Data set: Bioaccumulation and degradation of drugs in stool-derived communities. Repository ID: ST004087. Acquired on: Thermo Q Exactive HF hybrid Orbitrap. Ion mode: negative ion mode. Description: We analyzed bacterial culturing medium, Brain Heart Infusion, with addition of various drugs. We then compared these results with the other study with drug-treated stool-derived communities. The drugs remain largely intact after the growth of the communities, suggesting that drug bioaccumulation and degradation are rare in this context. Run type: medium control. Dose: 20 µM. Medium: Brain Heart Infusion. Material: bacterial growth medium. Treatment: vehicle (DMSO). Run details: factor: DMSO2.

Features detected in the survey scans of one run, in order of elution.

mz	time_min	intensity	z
198.088	2.01	2.3e5	-
388.209	2.01	2.0e5	-
557.258	2.01	1.5e5	-
306.157	2.02	7.4e5	-
94.980	2.02	5.6e5	-
625.303	2.02	4.4e5	1
248.023	2.02	2.2e5	-
258.052	2.02	1.3e5	-
402.225	2.03	1.5e5	-
150.055	2.03	1.5e5	-
468.247	2.03	1.4e5	-
357.165	2.03	1.5e6	1
214.083	2.03	1.5e6	-
279.148	2.03	4.0e5	-
372.157	2.03	3.9e5	1
60.793	2.03	3.8e5	-
60.792	2.03	3.6e5	-
458.263	2.03	3.6e5	-
343.096	2.03	3.1e5	-
244.169	2.03	2.8e5	-
306.167	2.03	2.6e5	-
299.034	2.03	2.5e5	-
199.181	2.03	2.1e5	-
195.113	2.03	2.1e5	-
690.384	2.03	2.1e5	1
311.159	2.03	1.9e5	-
406.235	2.03	1.8e5	-
78.779	2.03	1.5e5	-
250.060	2.03	1.5e5	-
281.145	2.03	1.4e5	-
78.781	2.03	1.3e5	-
340.224	2.04	1.3e6	-
316.167	2.04	7.4e5	-
582.315	2.04	3.5e5	1
354.141	2.04	2.5e5	-
418.256	2.04	1.6e5	-
289.103	2.04	1.3e5	-
887.469	2.05	8.5e5	1
346.141	2.05	4.3e5	1
450.236	2.05	1.3e5	-
376.225	2.05	7.1e5	1
329.126	2.05	4.0e5	1
247.039	2.05	3.9e5	-
399.261	2.05	2.9e5	-
235.120	2.06	5.5e5	1
390.168	2.06	2.6e5	-
496.315	2.06	1.8e5	-
192.077	2.07	7.2e5	-
266.115	2.07	5.3e5	1
344.097	2.07	3.1e5	-
212.093	2.07	2.5e5	-
143.901	2.07	1.4e5	-
226.862	2.08	1.3e6	-
231.932	2.08	8.0e5	-
144.909	2.08	7.0e5	-
306.157	2.08	4.7e5	-
216.930	2.08	3.6e5	-
80.964	2.08	2.8e5	-
352.163	2.08	2.6e5	-
246.848	2.08	2.3e5	-
341.228	2.08	2.2e5	-
225.865	2.08	2.0e5	-
439.140	2.08	1.9e5	-
387.060	2.08	1.4e5	-
267.092	2.08	9.7e5	1
634.325	2.08	9.0e5	1
412.209	2.08	4.9e5	1
240.099	2.08	4.6e5	-
421.137	2.08	3.6e5	-
523.125	2.08	2.4e5	1
268.032	2.08	2.4e5	-
313.098	2.08	2.2e5	-
125.024	2.08	1.9e5	-
358.083	2.08	1.9e5	-
434.159	2.08	1.5e5	-
490.187	2.08	1.5e5	-
297.049	2.08	1.3e5	-
373.069	2.09	1.5e6	1
173.056	2.09	1.3e6	1
467.080	2.09	9.5e5	1
113.035	2.09	7.3e5	-
322.072	2.09	7.3e5	1
165.076	2.09	7.1e5	-
295.053	2.09	4.6e5	-
575.204	2.09	3.8e5	1
211.082	2.09	3.7e5	-
332.114	2.09	1.8e5	-
187.941	2.09	1.7e5	-
391.220	2.09	1.3e5	-
393.134	2.09	1.3e5	-
519.159	2.10	1.4e6	1
316.167	2.10	1.1e6	1
143.045	2.10	3.6e5	-
442.218	2.10	3.6e5	1
537.239	2.10	3.1e5	1
391.149	2.10	2.6e5	-
145.991	2.10	2.4e5	-
763.372	2.10	2.4e5	-
215.086	2.10	2.2e5	-
487.187	2.10	2.2e5	-
588.308	2.10	1.8e5	-
413.277	2.10	1.7e5	-
191.002	2.10	1.5e5	-
128.959	2.10	1.5e5	-
353.172	2.10	1.4e5	-
279.070	2.10	1.3e5	-
509.237	2.11	4.3e5	1
364.201	2.11	2.4e5	-
539.267	2.11	2.3e5	-
685.361	2.11	2.1e5	-
125.035	2.11	1.4e5	-
417.218	2.11	1.3e5	-
493.188	2.11	4.4e5	-
404.113	2.11	2.9e5	-
527.156	2.11	2.6e5	-
375.121	2.11	2.2e5	-
303.050	2.11	2.0e5	-
188.035	2.11	1.8e5	-
498.257	2.11	1.7e5	-
501.186	2.11	1.7e5	-
495.240	2.11	1.4e5	-
405.224	2.12	1.4e6	1
441.236	2.12	9.7e5	1
245.114	2.12	8.6e5	1
234.101	2.12	6.5e5	-
264.076	2.12	2.5e5	-
671.306	2.12	2.5e5	1
281.125	2.12	2.2e5	-
309.121	2.12	1.5e5	-
135.030	2.12	1.3e5	-
261.055	2.13	6.8e5	-
61.987	2.13	4.8e5	-
100.003	2.13	2.7e5	-
454.232	2.13	1.8e5	-
385.246	2.13	1.6e5	-
392.220	2.13	1.6e5	-
429.218	2.13	1.5e5	1
314.184	2.13	1.3e6	1
139.984	2.13	1.0e6	-
342.167	2.13	9.7e5	1
68.995	2.13	8.4e5	-
358.181	2.13	4.3e5	-
203.067	2.13	3.2e5	-
348.193	2.13	2.6e5	-
412.134	2.13	2.5e5	-
440.201	2.13	1.8e5	-
330.113	2.13	1.6e5	-
587.330	2.13	1.6e5	1
361.137	2.13	1.6e5	-
692.400	2.13	1.6e5	-
443.179	2.13	1.4e5	-
219.008	2.14	4.0e5	-
264.088	2.14	3.8e5	1
322.131	2.14	3.1e5	1
362.209	2.14	1.4e5	-
368.136	2.14	1.4e5	-
295.112	2.15	7.3e5	1
526.234	2.15	3.5e5	-
195.114	2.15	1.7e5	-
302.151	2.16	6.4e5	-
378.143	2.16	5.7e5	1
367.162	2.16	2.5e5	-
536.263	2.16	2.1e5	-
678.385	2.16	1.6e5	-
317.135	2.16	1.5e5	-
415.220	2.16	1.5e5	-
437.277	2.16	1.1e6	1
344.146	2.16	8.0e5	-
296.100	2.16	5.7e5	-
424.184	2.16	5.0e5	-
233.167	2.16	4.9e5	-
153.066	2.16	3.3e5	-
477.272	2.16	3.0e5	-
233.091	2.16	2.9e5	-
333.029	2.16	2.9e5	-
439.209	2.16	2.1e5	-
383.194	2.16	1.9e5	-
470.215	2.16	1.7e5	-
331.081	2.16	1.5e5	-
280.083	2.16	1.5e5	-
183.092	2.16	1.5e5	-
227.082	2.16	1.4e5	-
360.195	2.17	5.0e5	1
428.202	2.17	3.4e5	-
603.266	2.17	2.9e5	-
522.330	2.17	2.3e5	-
552.268	2.17	2.2e5	-
579.352	2.17	1.9e5	-
431.231	2.17	1.7e5	-
535.278	2.17	1.5e5	-
219.089	2.18	3.7e5	-
396.172	2.18	3.3e5	-
343.150	2.18	2.4e5	-
398.169	2.18	1.4e5	-
151.060	2.18	4.5e5	-
116.071	2.19	8.0e5	-
368.102	2.19	5.8e5	-
209.833	2.19	5.2e5	-
253.827	2.19	4.0e5	-
256.822	2.19	3.2e5	-
205.073	2.19	2.6e5	-
219.845	2.19	2.2e5	-
151.039	2.19	1.9e5	-
376.152	2.20	1.5e6	1
350.185	2.20	1.3e6	-
486.203	2.20	5.1e5	-
412.173	2.20	4.5e5	-
302.162	2.20	4.4e5	-
228.088	2.20	4.2e5	-
473.254	2.20	3.6e5	-
258.819	2.20	3.6e5	-
246.098	2.20	3.5e5	-
197.066	2.20	3.3e5	-
201.088	2.20	3.3e5	-
221.903	2.20	2.9e5	-
125.872	2.20	2.8e5	-
333.130	2.20	2.7e5	-
394.159	2.20	2.6e5	-
315.156	2.20	2.6e5	-
197.056	2.20	2.6e5	-
419.170	2.20	2.5e5	-
359.147	2.20	2.4e5	-
257.151	2.20	2.4e5	-
401.204	2.20	2.1e5	-
271.094	2.20	1.7e5	-
232.119	2.20	1.7e5	-
399.262	2.20	1.7e5	-
285.001	2.20	1.7e5	-
127.869	2.20	1.5e5	-
411.261	2.20	1.5e5	-
180.066	2.21	1.5e6	-
392.106	2.21	1.4e6	1
259.049	2.21	1.2e6	-
227.049	2.21	1.2e6	-
302.151	2.21	1.1e6	1
266.092	2.21	9.6e5	-
230.114	2.21	9.4e5	-
380.196	2.21	8.3e5	-
545.283	2.21	7.9e5	1
324.157	2.21	7.8e5	1
197.012	2.21	7.6e5	-
338.139	2.21	6.9e5	-
92.927	2.21	6.9e5	-
344.219	2.21	6.1e5	-
374.115	2.21	6.0e5	-
360.133	2.21	5.5e5	-
234.044	2.21	5.5e5	-
94.924	2.21	5.4e5	-
259.130	2.21	5.2e5	-
426.236	2.21	5.2e5	-
98.798	2.21	5.0e5	-
352.182	2.21	4.6e5	-
221.024	2.21	4.4e5	-
133.015	2.21	4.4e5	-
230.067	2.21	4.2e5	-
214.072	2.21	4.2e5	-
98.800	2.21	4.1e5	-
192.033	2.21	3.9e5	-
301.070	2.21	3.8e5	-
261.046	2.21	3.5e5	-
413.205	2.21	3.5e5	-
469.231	2.21	3.5e5	-
262.072	2.21	3.3e5	-
292.096	2.21	3.3e5	-
164.796	2.21	3.1e5	-
172.842	2.21	2.8e5	-
435.238	2.21	2.6e5	-
256.059	2.21	2.6e5	-
353.147	2.21	2.5e5	-
451.140	2.21	2.5e5	-
250.039	2.21	2.4e5	-
358.088	2.21	2.3e5	-
302.066	2.21	2.2e5	-
407.206	2.21	2.1e5	-
491.215	2.21	2.1e5	-
348.193	2.21	2.0e5	-
268.088	2.21	2.0e5	-
475.255	2.21	2.0e5	-
462.213	2.21	2.0e5	-
226.119	2.21	1.9e5	-
301.141	2.21	1.8e5	-
241.083	2.21	1.7e5	-
415.163	2.21	1.7e5	-
241.119	2.21	1.7e5	-
386.194	2.21	1.7e5	-
371.230	2.21	1.6e5	-
241.041	2.21	1.6e5	-
199.072	2.21	1.5e5	-
153.868	2.21	1.5e6	-
356.129	2.21	1.5e6	1
402.119	2.21	1.3e6	-
177.040	2.21	1.3e6	-
427.220	2.21	9.3e5	-
463.197	2.21	8.9e5	1
127.025	2.21	8.0e5	-
592.291	2.21	7.6e5	-
338.128	2.21	6.0e5	-
166.017	2.21	5.6e5	-
116.017	2.21	4.7e5	-
159.845	2.21	4.4e5	-
407.113	2.21	4.3e5	-
602.331	2.21	4.1e5	-
320.125	2.21	3.4e5	-
428.189	2.21	3.3e5	-
372.156	2.21	3.3e5	-
505.194	2.21	3.2e5	-
289.141	2.21	3.0e5	-
196.811	2.21	2.8e5	-
285.076	2.21	2.8e5	-
269.037	2.21	2.7e5	-
322.111	2.21	2.6e5	-
384.169	2.21	2.6e5	-
215.140	2.21	2.6e5	-
174.839	2.21	2.6e5	-
157.862	2.21	2.3e5	-
382.193	2.21	2.2e5	-
308.102	2.21	2.2e5	-
293.091	2.21	2.1e5	-
170.833	2.21	2.1e5	-
368.048	2.21	2.1e5	-
275.071	2.21	1.8e5	-
66.284	2.21	1.8e5	-
414.180	2.21	1.7e5	-
551.284	2.21	1.7e5	-
74.536	2.21	1.6e5	-
74.535	2.21	1.6e5	-
369.106	2.21	1.6e5	-
504.223	2.21	1.6e5	-
194.906	2.21	1.5e5	-
199.799	2.21	1.5e5	-
208.934	2.22	1.4e6	-
155.865	2.22	8.4e5	-
687.421	2.22	8.2e5	1
557.332	2.22	6.1e5	-
338.167	2.22	5.9e5	-
230.153	2.22	5.1e5	-
274.141	2.22	4.1e5	-
227.033	2.22	4.0e5	-
482.299	2.22	3.9e5	-
272.125	2.22	3.9e5	-
164.874	2.22	3.6e5	-
255.035	2.22	3.5e5	-
651.325	2.22	2.8e5	-
285.146	2.22	2.6e5	-
219.008	2.22	2.4e5	-
360.178	2.22	2.3e5	-
216.036	2.22	2.1e5	-
185.031	2.22	2.1e5	-
254.151	2.22	2.0e5	-
320.135	2.22	1.9e5	-
83.529	2.22	1.7e5	-
498.257	2.22	1.7e5	-
66.283	2.22	1.7e5	-
83.530	2.22	1.7e5	-
328.151	2.22	1.7e5	-
154.868	2.22	1.6e5	-
132.071	2.22	1.5e5	-
417.218	2.23	7.7e5	-
453.195	2.23	6.9e5	-
372.144	2.23	5.2e5	-
326.116	2.23	5.1e5	-
183.015	2.23	4.7e5	-
185.165	2.23	4.4e5	-
455.192	2.23	3.0e5	-
374.141	2.23	2.7e5	-
300.076	2.23	1.8e5	-
217.083	2.23	1.7e5	-
200.092	2.23	1.4e5	-
290.139	2.23	7.8e5	-
136.891	2.23	6.6e5	-
368.102	2.23	6.1e5	-
327.135	2.23	5.0e5	-
261.055	2.23	4.0e5	-
328.113	2.23	2.7e5	-
363.112	2.23	2.6e5	-
115.920	2.23	2.5e5	-
264.099	2.23	1.9e5	-
164.876	2.23	1.6e5	-
197.973	2.23	1.5e5	-
329.128	2.24	1.1e6	1
70.945	2.24	7.3e5	-
227.069	2.24	7.1e5	-
332.126	2.24	6.1e5	-
142.972	2.24	5.3e5	-
140.975	2.24	4.6e5	-
87.972	2.24	4.4e5	-
72.942	2.24	4.4e5	-
195.976	2.24	3.6e5	-
89.969	2.24	2.9e5	-
193.979	2.24	2.7e5	-
135.894	2.24	2.4e5	-
370.099	2.24	2.2e5	-
125.946	2.24	1.8e5	-
123.948	2.24	1.8e5	-
82.971	2.25	1.2e6	-
251.059	2.25	6.0e5	-
279.099	2.25	3.7e5	-
174.946	2.25	3.5e5	-
229.216	2.25	2.0e5	-
156.847	2.25	1.6e5	-
